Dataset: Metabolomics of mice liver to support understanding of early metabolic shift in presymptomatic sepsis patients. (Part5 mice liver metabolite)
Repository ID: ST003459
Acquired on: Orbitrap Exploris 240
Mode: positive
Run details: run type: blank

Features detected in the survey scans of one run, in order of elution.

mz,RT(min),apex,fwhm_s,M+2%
145.086,5.91,2.2e4,24,-
114.063,5.91,1.9e4,27,-
103.039,5.91,1.8e4,4,-
270.155,5.92,1.5e5,3,-
235.118,5.92,4.7e4,6,-
275.110,5.92,4.2e4,3,-
207.123,5.92,3.4e4,4,-
171.169,5.92,1.9e4,20,-
521.772,5.92,1.9e4,22,-
159.102,5.94,3.4e5,4,-
258.170,5.94,2.1e5,3,-
71.049,5.94,6.6e4,4,-
142.086,5.94,4.8e4,23,-
194.139,5.94,3.9e4,3,-
257.211,5.94,2.3e4,26,-
431.777,5.95,3.8e4,77,-
422.804,5.95,3.3e4,72,-
217.100,5.95,1.9e4,10,-
240.144,5.95,1.8e4,7,-
344.228,5.96,3.3e5,4,-
484.828,5.96,5.8e4,38,-
499.827,5.96,2.8e4,38,-
271.227,5.96,2.6e4,39,-
160.097,5.96,2.2e4,4,-
152.128,5.96,2.1e4,5,-
282.170,5.96,2.0e4,7,-
175.131,5.96,1.9e4,10,-
327.201,5.97,6.3e4,3,-
122.974,5.97,3.6e4,77,-
294.920,5.97,3.2e4,79,-
577.708,5.97,2.0e4,24,-
183.149,5.98,1.6e5,4,-
199.108,5.98,6.1e4,4,-
93.070,5.98,2.2e4,4,-
204.089,5.98,1.9e4,24,-
165.112,6.00,1.3e5,4,-
127.087,6.00,2.5e4,117,-
133.086,6.01,3.8e5,4,-
261.131,6.01,1.1e5,3,-
177.112,6.01,1.1e5,4,-
